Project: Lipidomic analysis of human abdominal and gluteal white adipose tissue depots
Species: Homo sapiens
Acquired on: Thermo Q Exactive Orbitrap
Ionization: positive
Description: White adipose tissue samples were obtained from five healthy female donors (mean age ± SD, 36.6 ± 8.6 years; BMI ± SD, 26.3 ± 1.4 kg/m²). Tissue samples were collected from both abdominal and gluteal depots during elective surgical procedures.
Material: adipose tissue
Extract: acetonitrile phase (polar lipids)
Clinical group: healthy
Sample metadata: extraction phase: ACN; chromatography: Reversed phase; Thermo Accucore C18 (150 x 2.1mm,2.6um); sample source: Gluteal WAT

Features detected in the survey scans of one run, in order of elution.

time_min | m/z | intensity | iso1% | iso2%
7.02 | 508.438 | 9.4e4 | - | -
7.02 | 784.586 | 7.6e4 | - | -
7.02 | 260.158 | 5.7e4 | - | -
7.06 | 327.254 | 5.7e5 | 19 | -
7.06 | 647.514 | 5.7e5 | 36 | -
7.06 | 430.915 | 5.6e5 | - | -
7.06 | 464.432 | 4.1e5 | 24 | -
7.06 | 498.903 | 3.2e5 | - | -
7.06 | 420.886 | 3.1e5 | - | -
7.06 | 447.905 | 2.7e5 | - | -
7.06 | 326.343 | 2.6e5 | 27 | -
7.06 | 352.898 | 2.4e5 | - | -
7.06 | 517.904 | 2.0e5 | 87 | -
7.06 | 515.893 | 1.8e5 | - | -
7.06 | 290.867 | 1.6e5 | - | -
7.06 | 802.596 | 1.2e5 | - | -
7.06 | 659.289 | 1.1e5 | - | -
7.06 | 369.889 | 1.0e5 | - | -
7.06 | 494.831 | 8.9e4 | - | -
7.06 | 969.740 | 8.0e4 | 70 | -
7.06 | 683.369 | 7.9e4 | - | -
7.06 | 824.581 | 7.4e4 | - | -
7.06 | 478.845 | 7.3e4 | - | -
7.06 | 742.502 | 7.1e4 | - | -
7.06 | 964.784 | 6.7e4 | - | -
7.06 | 799.570 | 6.4e4 | - | -
7.06 | 294.241 | 6.1e4 | - | -
7.06 | 866.781 | 5.8e4 | - | -
7.06 | 420.298 | 5.1e4 | - | -
7.06 | 445.122 | 5.0e4 | - | -
7.06 | 580.230 | 4.7e4 | - | -
7.06 | 589.839 | 4.7e4 | - | -
7.11 | 368.884 | 2.4e5 | - | -
7.11 | 379.917 | 1.9e5 | - | -
7.11 | 436.872 | 1.8e5 | - | -
7.11 | 556.861 | 1.5e5 | - | -
7.11 | 971.753 | 1.4e5 | 52 | -
7.11 | 530.443 | 1.2e5 | - | -
7.11 | 426.843 | 1.2e5 | - | -
7.11 | 340.358 | 1.2e5 | - | -
7.11 | 317.886 | 1.2e5 | - | -
7.11 | 365.278 | 1.0e5 | - | -
7.11 | 281.175 | 8.7e4 | - | -
7.11 | 257.100 | 6.9e4 | - | -
7.11 | 614.163 | 6.1e4 | - | -
7.11 | 427.848 | 6.0e4 | - | -
7.11 | 292.864 | 5.5e4 | - | -
7.11 | 546.401 | 5.2e4 | - | -
7.11 | 342.869 | 5.1e4 | - | -
7.11 | 892.798 | 4.7e4 | - | -
7.15 | 371.102 | 1.6e5 | - | -
7.15 | 695.511 | 1.2e5 | - | -
7.15 | 400.416 | 1.0e5 | - | -
7.15 | 355.071 | 8.1e4 | - | -
7.15 | 354.895 | 7.8e4 | - | -
7.15 | 445.368 | 7.5e4 | - | -
7.15 | 412.854 | 7.3e4 | - | -
7.15 | 786.602 | 6.7e4 | - | -
7.15 | 747.537 | 5.1e4 | - | -
7.15 | 396.908 | 4.8e4 | - | -
7.20 | 647.424 | 2.8e5 | - | -
7.20 | 612.165 | 1.5e5 | - | -
7.20 | 710.492 | 1.2e5 | - | -
7.20 | 562.819 | 7.7e4 | - | -
7.20 | 427.358 | 6.2e4 | - | -
7.20 | 561.866 | 5.7e4 | - | -
7.20 | 640.836 | 5.7e4 | - | -
7.20 | 481.330 | 5.1e4 | - | -
7.20 | 558.474 | 5.1e4 | - | -
7.24 | 362.927 | 4.6e5 | - | -
7.24 | 253.180 | 2.2e5 | - | -
7.24 | 422.883 | 1.0e5 | - | -
7.24 | 651.868 | 8.1e4 | - | -
7.24 | 507.139 | 5.5e4 | - | -
7.24 | 368.220 | 4.8e4 | - | -
7.29 | 420.406 | 3.4e5 | 28 | -
7.29 | 403.379 | 1.2e5 | - | -
7.29 | 307.858 | 8.2e4 | - | -
7.29 | 641.839 | 7.4e4 | - | -
7.29 | 746.565 | 5.0e4 | - | -
7.33 | 624.849 | 9.9e4 | - | -
7.37 | 776.580 | 1.2e5 | - | -
7.37 | 311.930 | 9.3e4 | - | -
7.37 | 702.509 | 7.3e4 | - | -
7.37 | 630.806 | 4.7e4 | - | -
7.42 | 900.562 | 9.0e4 | - | -
7.42 | 915.670 | 7.3e4 | - | -
7.42 | 859.608 | 7.0e4 | - | -
7.42 | 337.236 | 6.0e4 | - | -
7.42 | 510.357 | 5.7e4 | - | -
7.42 | 719.856 | 5.3e4 | - | -
7.42 | 497.425 | 5.1e4 | - | -
7.42 | 374.840 | 4.7e4 | - | -
7.46 | 583.379 | 3.2e5 | - | -
7.46 | 473.361 | 2.3e5 | - | -
7.46 | 426.322 | 2.2e5 | 59 | -
7.46 | 566.890 | 2.1e5 | - | -
7.46 | 419.353 | 1.1e5 | - | -
7.46 | 573.851 | 9.6e4 | - | -
7.46 | 490.871 | 7.2e4 | - | -
7.46 | 374.579 | 5.9e4 | - | -
7.46 | 775.570 | 5.4e4 | - | -
7.46 | 252.217 | 4.5e4 | - | -
7.46 | 295.213 | 4.5e4 | - | -
7.51 | 851.638 | 1.9e5 | - | -
7.51 | 376.379 | 1.2e5 | - | -
7.51 | 359.353 | 1.1e5 | - | -
7.51 | 496.438 | 8.3e4 | - | -
7.55 | 496.510 | 7.1e4 | - | -
7.55 | 709.826 | 5.3e4 | - | -
7.55 | 579.809 | 5.0e4 | - | -
7.55 | 760.584 | 4.8e4 | - | -
7.60 | 915.706 | 1.4e5 | - | -
7.60 | 626.538 | 7.3e4 | - | -
7.60 | 260.158 | 5.8e4 | - | -
7.60 | 280.236 | 5.2e4 | - | -
7.60 | 411.120 | 4.9e4 | - | -
7.60 | 614.820 | 4.4e4 | - | -
7.60 | 475.311 | 4.1e4 | - | -
7.64 | 431.353 | 2.7e5 | - | -
7.64 | 485.340 | 2.2e5 | - | -
7.64 | 449.362 | 2.0e5 | - | -
7.64 | 427.379 | 1.6e5 | - | -
7.64 | 752.524 | 1.4e5 | - | -
7.64 | 764.545 | 1.2e5 | 46 | -
7.64 | 472.438 | 1.1e5 | - | -
7.64 | 556.365 | 1.1e5 | - | -
7.64 | 302.145 | 1.1e5 | - | -
7.64 | 444.406 | 1.1e5 | - | -
7.64 | 582.381 | 8.9e4 | - | -
7.64 | 477.098 | 4.3e4 | - | -
7.64 | 628.861 | 3.9e4 | - | -
7.69 | 270.978 | 1.1e5 | - | -
7.69 | 561.320 | 7.4e4 | - | -
7.69 | 725.523 | 6.2e4 | - | -
7.69 | 770.852 | 5.8e4 | - | -
7.69 | 284.911 | 5.5e4 | - | -
7.69 | 587.336 | 5.4e4 | - | -
7.69 | 255.196 | 4.8e4 | - | -
7.69 | 287.222 | 4.6e4 | - | -
7.73 | 661.529 | 4.9e5 | 41 | -
7.73 | 778.540 | 2.7e5 | 48 | -
7.73 | 512.505 | 1.5e5 | - | -
7.73 | 281.212 | 5.4e4 | - | -
7.73 | 326.233 | 5.1e4 | - | -
7.73 | 514.377 | 5.1e4 | - | -
7.73 | 452.235 | 4.7e4 | - | -
7.73 | 598.446 | 4.3e4 | - | -
7.73 | 532.883 | 4.2e4 | - | -
7.78 | 506.422 | 2.5e5 | 39 | -
7.78 | 425.364 | 2.1e5 | 35 | -
7.78 | 470.421 | 1.0e5 | - | -
7.78 | 307.191 | 1.0e5 | - | -
7.78 | 567.912 | 8.0e4 | - | -
7.78 | 824.770 | 4.5e4 | - | -
7.78 | 415.107 | 4.1e4 | - | -
7.82 | 461.364 | 4.4e5 | - | -
7.82 | 414.432 | 2.7e5 | 28 | -
7.82 | 535.401 | 2.0e5 | - | -
7.82 | 463.320 | 5.1e4 | - | -
7.82 | 349.061 | 5.0e4 | - | -
7.82 | 385.235 | 3.9e4 | - | -
7.87 | 790.561 | 3.7e5 | - | -
7.87 | 337.274 | 1.1e5 | - | -
7.87 | 795.517 | 8.8e4 | - | -
7.87 | 692.836 | 7.6e4 | - | -
7.87 | 760.824 | 4.9e4 | - | -
7.87 | 417.804 | 4.2e4 | - | -
7.91 | 483.346 | 6.2e5 | 32 | -
7.91 | 499.321 | 1.3e5 | - | -
7.91 | 408.920 | 5.6e4 | - | -
7.91 | 726.024 | 5.2e4 | - | -
7.91 | 340.932 | 5.2e4 | - | -
7.95 | 687.545 | 1.8e5 | 41 | -
7.95 | 412.416 | 1.4e5 | - | -
7.95 | 317.116 | 7.1e4 | - | -
8.00 | 352.358 | 8.4e4 | - | -
8.00 | 784.515 | 5.7e4 | - | -
8.00 | 345.264 | 5.1e4 | - | -
8.00 | 876.804 | 4.5e4 | - | -
8.04 | 808.514 | 3.5e5 | 48 | -
8.04 | 424.204 | 4.9e4 | - | -
8.09 | 854.571 | 2.2e5 | - | -
8.09 | 490.403 | 1.4e5 | - | -
8.09 | 802.597 | 1.1e5 | - | -
8.09 | 252.218 | 4.6e4 | - | -
8.13 | 530.443 | 3.8e5 | 32 | -
8.13 | 804.555 | 3.7e5 | 49 | -
8.13 | 545.383 | 1.4e5 | - | -
8.13 | 568.458 | 1.3e5 | - | -
8.13 | 558.474 | 9.8e4 | - | -
8.13 | 439.817 | 7.0e4 | - | -
8.13 | 666.453 | 6.0e4 | - | -
8.13 | 628.499 | 6.0e4 | - | -
8.13 | 257.100 | 5.9e4 | - | -
8.13 | 557.414 | 4.9e4 | - | -
8.18 | 881.517 | 5.7e5 | 57 | -
8.18 | 599.505 | 5.7e5 | - | -
8.18 | 929.515 | 5.2e5 | 53 | -
8.18 | 859.535 | 5.0e5 | 53 | -
8.18 | 903.504 | 3.2e5 | - | -
8.18 | 997.502 | 1.7e5 | - | -
8.18 | 686.183 | 1.3e5 | - | -
8.18 | 356.289 | 1.3e5 | - | -
8.18 | 273.185 | 6.2e4 | - | -
8.18 | 257.191 | 5.8e4 | - | -
8.18 | 911.661 | 5.5e4 | - | -
8.18 | 601.441 | 5.1e4 | - | -
8.18 | 314.278 | 4.7e4 | - | -
8.23 | 419.353 | 1.4e5 | - | -
8.23 | 762.545 | 1.4e5 | 52 | -
8.23 | 834.530 | 9.4e4 | 81 | -
8.23 | 299.222 | 7.2e4 | - | -
8.23 | 411.173 | 6.4e4 | - | -
8.23 | 328.322 | 5.0e4 | - | -
8.23 | 363.311 | 4.7e4 | - | -
8.27 | 766.542 | 1.2e5 | - | -
8.27 | 479.263 | 5.6e4 | - | -
8.31 | 734.498 | 4.3e5 | 43 | -
8.31 | 467.318 | 3.6e5 | - | -
8.31 | 462.363 | 2.8e5 | - | -
8.31 | 425.216 | 1.8e5 | - | -
8.31 | 299.111 | 1.5e5 | - | -
8.31 | 601.522 | 1.5e5 | - | -
8.31 | 490.393 | 1.5e5 | - | -
8.31 | 445.336 | 1.2e5 | - | -
8.31 | 355.071 | 7.5e4 | - | -
8.31 | 362.291 | 6.7e4 | - | -
8.31 | 483.379 | 5.5e4 | - | -
8.31 | 272.223 | 4.8e4 | - | -
8.36 | 878.573 | 3.9e5 | 47 | -
8.36 | 784.514 | 3.9e5 | 40 | -
8.36 | 546.489 | 2.0e5 | 44 | -
8.36 | 852.559 | 1.4e5 | - | -
8.36 | 497.362 | 1.0e5 | - | -
8.36 | 351.244 | 6.4e4 | - | -
8.40 | 765.514 | 2.0e5 | - | -
8.45 | 726.505 | 3.6e5 | 43 | -
8.45 | 776.521 | 1.1e5 | - | -
8.45 | 461.830 | 7.2e4 | - | -
8.45 | 302.233 | 7.0e4 | - | -
8.49 | 576.467 | 4.3e5 | 40 | -
8.49 | 802.537 | 3.0e5 | - | -
8.49 | 569.365 | 2.7e5 | 31 | -
8.49 | 475.380 | 1.1e5 | - | -
8.49 | 821.512 | 9.5e4 | - | -
8.49 | 308.280 | 6.8e4 | - | -
8.49 | 476.309 | 6.0e4 | - | -
8.49 | 287.149 | 5.9e4 | - | -
8.49 | 301.293 | 5.1e4 | - | -
8.49 | 514.377 | 4.5e4 | - | -
8.54 | 569.386 | 4.1e5 | 33 | -
8.54 | 782.498 | 3.8e5 | 51 | -
8.54 | 791.529 | 2.6e5 | - | -
8.54 | 804.477 | 1.7e5 | - | -
8.54 | 585.360 | 1.2e5 | - | -
8.54 | 372.137 | 1.0e5 | - | -
8.54 | 727.554 | 1.0e5 | - | -
8.54 | 859.518 | 9.5e4 | - | -
8.54 | 261.112 | 7.5e4 | - | -
8.54 | 385.275 | 6.0e4 | - | -
8.54 | 497.425 | 6.0e4 | - | -
8.54 | 295.212 | 5.5e4 | - | -
8.54 | 645.475 | 5.2e4 | - | -
8.58 | 978.834 | 4.1e5 | 59 | -
8.58 | 971.732 | 3.6e5 | 59 | -
8.58 | 564.430 | 2.7e5 | 27 | -
8.58 | 999.766 | 2.5e5 | 60 | -
8.58 | 628.553 | 1.6e5 | - | -
8.58 | 836.544 | 1.0e5 | - | -
8.58 | 592.461 | 8.3e4 | - | -
8.58 | 341.269 | 5.2e4 | - | -
8.63 | 742.539 | 1.6e5 | 51 | -
8.63 | 856.586 | 1.1e5 | - | -
8.63 | 372.067 | 7.2e4 | - | -
8.67 | 788.565 | 1.1e5 | - | -
8.67 | 409.272 | 6.2e4 | - | -
8.67 | 417.378 | 5.6e4 | - | -
8.72 | 792.578 | 6.5e5 | 46 | -
8.72 | 339.290 | 4.8e5 | 17 | -
8.72 | 828.552 | 3.2e5 | 48 | -
8.72 | 846.524 | 1.9e5 | - | -
8.72 | 775.550 | 1.9e5 | - | -
8.72 | 820.510 | 1.2e5 | - | -
8.72 | 306.243 | 6.8e4 | - | -
8.72 | 802.594 | 6.4e4 | - | -
8.72 | 307.857 | 6.2e4 | - | -
8.72 | 641.397 | 5.6e4 | - | -
8.72 | 378.901 | 5.3e4 | - | -
8.76 | 890.576 | 4.3e5 | - | -
8.76 | 808.515 | 2.2e5 | 46 | -
8.76 | 494.567 | 2.2e5 | 39 | -
8.76 | 738.508 | 2.2e5 | - | -
8.76 | 797.531 | 1.8e5 | - | -
8.76 | 756.627 | 1.5e5 | - | -
8.76 | 756.484 | 1.5e5 | - | -
8.76 | 830.494 | 1.1e5 | - | -
8.76 | 874.558 | 9.4e4 | - | -
8.76 | 756.612 | 9.1e4 | - | -
8.76 | 342.374 | 7.9e4 | - | -
8.76 | 896.539 | 7.4e4 | - | -
8.76 | 265.217 | 7.2e4 | - | -
8.76 | 307.190 | 5.7e4 | - | -
8.81 | 810.529 | 3.5e5 | 57 | -
8.81 | 727.577 | 1.7e5 | 49 | -
8.81 | 478.845 | 7.2e4 | - | -
8.81 | 530.441 | 6.4e4 | - | -
8.85 | 397.380 | 3.3e5 | - | -
8.85 | 742.564 | 3.1e5 | - | -
8.85 | 698.500 | 1.3e5 | - | -
8.85 | 538.557 | 6.4e4 | - | -
8.85 | 584.526 | 6.0e4 | - | -
8.85 | 256.963 | 5.8e4 | - | -
8.85 | 446.349 | 5.1e4 | - | -
8.90 | 409.311 | 1.8e5 | - | -
8.90 | 383.332 | 1.1e5 | - | -
8.90 | 412.854 | 6.0e4 | - | -
8.90 | 385.155 | 5.9e4 | - | -
8.90 | 464.896 | 4.9e4 | - | -
8.90 | 341.269 | 4.8e4 | - | -
8.94 | 481.474 | 1.1e5 | - | -
8.94 | 688.493 | 9.8e4 | - | -
8.94 | 259.133 | 7.7e4 | - | -
8.94 | 511.378 | 6.3e4 | - | -
8.94 | 349.061 | 5.7e4 | - | -
8.94 | 481.285 | 5.3e4 | - | -
8.99 | 677.560 | 6.4e5 | 45 | -
8.99 | 802.537 | 4.1e5 | 56 | -
8.99 | 635.516 | 2.5e5 | - | -
8.99 | 417.347 | 6.8e4 | - | -
8.99 | 314.278 | 5.1e4 | - | -
9.03 | 438.348 | 3.5e5 | - | -
9.03 | 714.508 | 2.5e5 | 40 | -
9.03 | 738.545 | 1.6e5 | - | -
9.03 | 336.129 | 9.5e4 | - | -
9.03 | 702.865 | 8.4e4 | - | -
9.03 | 629.556 | 7.7e4 | - | -
9.03 | 651.868 | 7.0e4 | - | -
9.03 | 872.540 | 6.6e4 | - | -
9.08 | 301.142 | 6.1e5 | - | -
9.08 | 688.528 | 2.1e5 | - | -
9.08 | 351.100 | 1.4e5 | - | -
9.08 | 634.877 | 1.4e5 | - | -
9.08 | 546.832 | 6.2e4 | - | -
9.08 | 479.263 | 5.6e4 | - | -
9.12 | 721.586 | 9.9e4 | - | -
9.12 | 268.199 | 6.8e4 | - | -
9.12 | 847.523 | 6.3e4 | - | -
9.12 | 257.137 | 6.3e4 | - | -
9.12 | 337.236 | 5.7e4 | - | -
9.12 | 651.337 | 5.6e4 | - | -
9.17 | 335.126 | 4.3e5 | - | -
9.17 | 774.528 | 1.9e5 | - | -
9.17 | 790.538 | 9.3e4 | - | -
9.17 | 267.172 | 9.2e4 | - | -
9.17 | 470.334 | 6.7e4 | - | -
9.17 | 497.425 | 6.3e4 | - | -
9.17 | 483.379 | 5.9e4 | - | -
9.17 | 427.600 | 5.8e4 | - | -
9.17 | 702.538 | 5.2e4 | - | -
9.21 | 924.272 | 5.5e5 | 92 | 82
9.21 | 764.526 | 2.5e5 | 47 | -
9.21 | 490.871 | 6.7e4 | - | -
9.26 | 880.592 | 6.0e5 | 46 | -
9.26 | 858.527 | 3.4e5 | 73 | -
9.26 | 738.509 | 3.1e5 | 47 | -
9.26 | 885.548 | 1.6e5 | - | -
9.30 | 715.577 | 4.1e5 | 28 | -
9.30 | 586.438 | 1.1e5 | - | -
9.34 | 714.545 | 5.9e5 | 41 | -
9.34 | 719.571 | 2.1e5 | - | -
9.34 | 786.602 | 1.2e5 | - | -
9.34 | 864.766 | 1.0e5 | - | -
9.34 | 255.160 | 9.5e4 | - | -
9.34 | 285.207 | 9.0e4 | - | -
9.34 | 488.360 | 7.5e4 | - | -
9.34 | 283.227 | 6.4e4 | - | -
9.39 | 740.524 | 4.4e5 | - | -
9.39 | 794.570 | 4.2e5 | 49 | -
9.39 | 1024.679 | 4.2e5 | - | -
9.39 | 854.569 | 3.6e5 | 48 | -
9.39 | 1067.505 | 3.6e5 | 51 | -
9.39 | 723.516 | 3.3e5 | - | -
9.39 | 266.173 | 2.5e5 | - | -
9.39 | 925.518 | 2.4e5 | - | -
9.39 | 1016.507 | 2.4e5 | 49 | -
9.39 | 440.447 | 2.3e5 | - | -
9.39 | 989.488 | 2.0e5 | - | -
9.39 | 341.306 | 1.9e5 | - | -
9.39 | 950.803 | 1.9e5 | - | -
9.39 | 955.757 | 1.9e5 | - | -
9.39 | 1029.496 | 1.7e5 | - | -
9.39 | 858.602 | 1.5e5 | - | -
9.39 | 371.327 | 1.2e5 | - | -
9.39 | 277.129 | 1.0e5 | - | -
9.39 | 300.203 | 8.6e4 | - | -
9.39 | 257.100 | 8.2e4 | - | -
9.39 | 287.149 | 6.2e4 | - | -
9.39 | 670.563 | 6.0e4 | - | -
9.43 | 558.474 | 4.8e5 | 35 | -
